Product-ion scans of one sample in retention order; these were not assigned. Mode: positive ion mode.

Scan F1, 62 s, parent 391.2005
<masses>84.052 86.068 116.045 150.069 164.086 184.077 188.052 194.099 212.112 216.108 229.138 230.123 231.125 242.087 248.136 307.153 308.156 309.169 355.177 356.180 357.191 373.188</masses>
<heights>0.043 0.079 0.091 0.043 0.183 0.044 0.060 0.073 0.196 0.064 0.083 1.000 0.144 0.056 0.053 0.296 0.063 0.165 0.264 0.061 0.049 0.066</heights>

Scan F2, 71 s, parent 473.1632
<masses>120.057 166.066 252.088 269.116 270.098 279.099 298.096 307.095 315.122 316.129 325.105 337.108 354.133 365.101 382.135 383.115 384.122 385.128 410.127 411.122 428.138 429.140</masses>
<heights>0.104 0.112 0.140 0.558 0.159 0.278 0.166 0.139 0.730 0.173 0.214 0.201 0.131 0.121 0.466 1.000 0.238 0.108 0.146 0.110 0.879 0.189</heights>

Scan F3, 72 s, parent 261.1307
<masses>70.035 84.015 84.053 86.068 105.043 110.045 114.031 120.058 130.024 132.058 132.077 135.055 142.027 144.060 146.037 152.084 159.069 169.068 170.041 188.053 198.094 244.104</masses>
<heights>0.118 1.000 0.100 0.773 0.131 0.118 0.098 0.114 0.268 0.142 0.133 0.098 0.244 0.155 0.274 0.100 0.103 0.202 0.128 0.107 0.163 0.088</heights>

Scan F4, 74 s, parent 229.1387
<masses>70.034 72.050 84.051 86.068 105.044 116.045 117.047 121.002 196.091</masses>
<heights>0.355 0.447 0.051 0.537 0.057 1.000 0.061 0.048 0.044</heights>

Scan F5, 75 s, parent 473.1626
<masses>173.072 187.088 254.102 269.115 270.110 279.101 293.118 309.113 311.124 315.123 316.127 325.105 326.138 353.105 355.126 364.117 382.132 383.115 384.118 385.134 411.111 428.138</masses>
<heights>0.102 0.102 0.138 0.496 0.190 0.156 0.106 0.112 0.121 0.660 0.205 0.146 0.106 0.129 0.105 0.141 0.409 1.000 0.183 0.115 0.112 0.709</heights>

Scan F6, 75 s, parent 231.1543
<masses>70.034 72.050 79.026 83.019 84.929 86.067 103.027 105.042 109.038 116.045 117.048 127.008 132.079 140.960 142.063 145.044 154.980</masses>
<heights>0.279 1.000 0.050 0.043 0.061 0.379 0.090 0.056 0.059 0.800 0.101 0.102 0.057 0.042 0.059 0.056 0.058</heights>

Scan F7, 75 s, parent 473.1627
<masses>135.045 240.092 254.102 269.116 270.101 279.098 298.096 299.097 307.098 309.112 315.122 316.132 325.107 327.120 337.109 354.138 355.120 382.133 383.116 384.121 428.140 429.141</masses>
<heights>0.142 0.179 0.134 0.647 0.341 0.141 0.219 0.102 0.111 0.153 0.608 0.127 0.277 0.110 0.136 0.164 0.169 0.237 1.000 0.321 0.562 0.172</heights>

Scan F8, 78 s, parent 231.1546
<masses>70.034 72.050 79.024 84.016 84.054 86.067 95.034 105.004 107.021 110.046 116.046 117.048 122.046 127.008 128.962 131.064 132.077 143.046 144.021 144.995 146.048 193.074</masses>
<heights>0.199 1.000 0.063 0.060 0.053 0.393 0.042 0.053 0.048 0.045 0.749 0.081 0.044 0.181 0.042 0.044 0.057 0.059 0.043 0.043 0.066 0.043</heights>

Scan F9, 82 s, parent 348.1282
<masses>72.050 84.050 86.068 91.025 119.024 120.055 124.994 126.000 127.007 127.994 129.048 136.051 170.057 183.072 184.080 185.079 186.080 217.062 245.059 246.064 261.054 304.136</masses>
<heights>0.045 0.043 0.085 0.308 0.309 0.080 0.040 0.430 0.205 0.048 0.050 0.049 0.059 0.256 0.075 1.000 0.090 0.112 0.853 0.138 0.059 0.201</heights>

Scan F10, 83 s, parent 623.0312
<masses>289.932 331.944 333.941 351.950 353.945 393.965 395.957 413.970 415.968 455.983 457.978 475.990 477.985 478.983 540.004 541.005 558.015 623.032</masses>
<heights>0.067 0.123 0.046 0.081 0.048 0.183 0.049 0.118 0.129 0.187 0.054 0.234 0.347 0.040 0.973 0.079 0.335 1.000</heights>

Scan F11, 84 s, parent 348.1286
<masses>86.068 91.027 98.986 118.039 119.023 124.992 126.000 127.008 129.078 136.051 141.995 183.072 184.077 185.079 186.080 187.072 217.062 245.060 246.063 261.055 262.061 304.137</masses>
<heights>0.082 0.196 0.056 0.056 0.230 0.054 0.548 0.296 0.047 0.072 0.049 0.269 0.051 1.000 0.083 0.050 0.168 0.934 0.075 0.094 0.046 0.207</heights>

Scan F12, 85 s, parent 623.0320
<masses>269.922 289.931 331.945 333.940 351.952 393.963 395.961 413.970 415.967 455.981 457.977 475.990 477.985 540.004 541.005 558.015 623.031</masses>
<heights>0.043 0.066 0.115 0.043 0.081 0.183 0.045 0.140 0.131 0.200 0.054 0.201 0.317 0.919 0.119 0.295 1.000</heights>

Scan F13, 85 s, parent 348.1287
<masses>72.051 86.069 91.026 105.008 119.025 126.000 127.008 129.078 144.060 156.058 157.043 170.057 183.070 184.078 185.079 187.077 217.064 245.059 246.062 247.061 261.057 304.135</masses>
<heights>0.052 0.143 0.251 0.067 0.267 0.331 0.251 0.058 0.056 0.064 0.054 0.059 0.199 0.071 1.000 0.068 0.151 0.729 0.086 0.084 0.081 0.279</heights>

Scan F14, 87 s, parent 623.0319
<masses>269.925 289.930 290.915 331.943 351.952 373.957 393.963 413.970 415.965 455.983 457.980 475.989 477.985 478.977 540.003 541.006 558.014 623.031</masses>
<heights>0.040 0.052 0.043 0.086 0.085 0.042 0.212 0.138 0.106 0.193 0.058 0.187 0.352 0.049 0.904 0.095 0.297 1.000</heights>

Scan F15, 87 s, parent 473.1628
<masses>135.044 240.087 254.102 269.114 270.099 298.094 307.098 309.113 311.128 315.122 316.125 325.109 337.107 353.105 354.135 382.130 383.116 384.118 410.127 411.114 428.138 429.142</masses>
<heights>0.105 0.124 0.176 0.744 0.207 0.225 0.093 0.126 0.122 0.774 0.178 0.232 0.144 0.181 0.120 0.315 1.000 0.340 0.117 0.210 0.800 0.181</heights>

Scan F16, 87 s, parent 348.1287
<masses>86.067 91.026 98.984 119.024 120.029 126.000 127.007 130.048 144.057 163.055 183.072 184.075 185.079 212.077 216.059 217.063 245.059 246.062 247.065 261.054 304.137 346.229</masses>
<heights>0.044 0.200 0.041 0.275 0.050 0.428 0.250 0.048 0.063 0.048 0.189 0.064 1.000 0.045 0.043 0.140 0.631 0.075 0.041 0.071 0.127 0.044</heights>

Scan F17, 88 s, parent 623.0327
<masses>289.932 331.945 351.951 373.956 393.963 413.970 415.966 455.982 457.978 475.990 477.984 540.004 541.007 558.014 623.031</masses>
<heights>0.051 0.092 0.067 0.042 0.176 0.098 0.128 0.145 0.060 0.177 0.355 0.838 0.082 0.263 1.000</heights>

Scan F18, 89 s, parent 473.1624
<masses>134.037 240.085 269.115 270.112 279.100 298.095 309.111 311.125 315.123 316.127 325.108 337.108 338.106 353.104 365.106 382.131 383.115 384.121 410.129 411.119 428.140 429.137</masses>
<heights>0.071 0.098 0.505 0.209 0.174 0.180 0.224 0.071 0.640 0.192 0.212 0.175 0.074 0.125 0.149 0.265 1.000 0.315 0.129 0.091 0.605 0.161</heights>

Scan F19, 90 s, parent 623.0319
<masses>289.929 331.944 351.952 393.963 413.969 415.966 455.983 457.977 475.990 477.984 478.983 540.004 541.004 558.015 623.031</masses>
<heights>0.050 0.103 0.049 0.163 0.112 0.112 0.141 0.054 0.180 0.353 0.044 0.789 0.084 0.285 1.000</heights>

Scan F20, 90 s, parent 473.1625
<masses>135.045 240.089 252.088 269.116 270.104 279.099 298.097 309.113 315.123 316.127 325.107 337.108 353.105 354.133 365.105 382.130 383.116 384.118 410.129 411.116 428.139 429.142</masses>
<heights>0.074 0.074 0.066 0.451 0.161 0.165 0.119 0.193 0.569 0.113 0.113 0.119 0.068 0.075 0.073 0.261 1.000 0.219 0.105 0.091 0.641 0.173</heights>

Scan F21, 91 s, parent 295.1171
<masses>84.015 103.027 120.056 121.059 131.026 166.065 186.072 232.081</masses>
<heights>0.149 0.092 1.000 0.074 0.065 0.103 0.143 0.078</heights>

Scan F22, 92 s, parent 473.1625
<masses>240.089 252.085 269.116 270.100 279.098 298.093 309.111 311.125 315.123 316.128 325.108 337.109 353.103 355.122 365.105 382.132 383.116 384.119 410.129 411.115 428.138 429.140</masses>
<heights>0.105 0.099 0.611 0.220 0.111 0.167 0.152 0.101 0.768 0.171 0.173 0.177 0.163 0.118 0.101 0.374 1.000 0.264 0.149 0.154 0.712 0.176</heights>

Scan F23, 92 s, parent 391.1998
<masses>86.068 98.069 116.044 128.084 150.069 164.086 198.094 210.095 212.111 216.106 229.138 230.123 231.127 242.088 248.135 307.153 308.155 309.169 355.177 356.181 373.186</masses>
<heights>0.094 0.048 0.062 0.049 0.111 0.164 0.056 0.065 0.225 0.130 0.054 1.000 0.140 0.065 0.046 0.438 0.048 0.194 0.281 0.078 0.050</heights>

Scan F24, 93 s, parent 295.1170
<masses>84.015 103.028 120.056 121.059 131.025 166.066 186.072 232.081</masses>
<heights>0.160 0.086 1.000 0.076 0.065 0.107 0.140 0.083</heights>

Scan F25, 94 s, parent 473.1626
<masses>240.087 252.087 254.105 269.115 270.102 279.100 298.096 309.112 311.128 315.123 316.125 325.108 337.107 355.122 365.105 382.133 383.116 384.119 410.127 411.114 428.139 429.142</masses>
<heights>0.127 0.097 0.108 0.573 0.190 0.188 0.141 0.126 0.095 0.622 0.111 0.129 0.137 0.097 0.113 0.281 1.000 0.283 0.091 0.145 0.669 0.202</heights>

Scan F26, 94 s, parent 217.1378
<masses>84.016 88.084 130.025 143.050 144.058 145.061 200.110</masses>
<heights>0.188 0.041 0.119 0.083 1.000 0.071 0.152</heights>

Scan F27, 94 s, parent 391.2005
<masses>98.069 116.044 150.069 164.085 170.098 194.099 210.095 212.111 213.116 216.105 229.138 230.123 231.126 242.086 248.135 307.154 308.155 309.170 355.177 373.189</masses>
<heights>0.049 0.073 0.088 0.134 0.047 0.046 0.055 0.147 0.065 0.094 0.077 1.000 0.133 0.067 0.058 0.286 0.075 0.124 0.253 0.053</heights>

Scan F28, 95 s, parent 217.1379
<masses>84.015 130.026 143.050 144.058 145.061 200.110</masses>
<heights>0.198 0.123 0.066 1.000 0.078 0.153</heights>

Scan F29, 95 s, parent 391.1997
<masses>86.068 116.045 128.084 150.070 164.087 182.097 194.101 212.112 213.117 216.106 229.140 230.123 231.127 242.088 248.133 307.153 308.156 309.169 355.176 356.180 373.190</masses>
<heights>0.044 0.084 0.052 0.079 0.125 0.054 0.068 0.146 0.063 0.104 0.088 1.000 0.145 0.097 0.062 0.473 0.066 0.138 0.336 0.049 0.082</heights>

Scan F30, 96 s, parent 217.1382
<masses>84.016 130.026 143.051 144.058 145.062 200.110</masses>
<heights>0.239 0.104 0.101 1.000 0.050 0.186</heights>

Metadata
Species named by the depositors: Several mushrooms species
MS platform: impact HD
Study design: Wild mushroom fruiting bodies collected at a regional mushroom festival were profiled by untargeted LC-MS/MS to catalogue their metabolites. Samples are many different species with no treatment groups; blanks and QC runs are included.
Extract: methanol
Material: mushroom fruiting body tissue
Setting: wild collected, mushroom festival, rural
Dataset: Mount Pisgah Mushrooms 2019 Samples
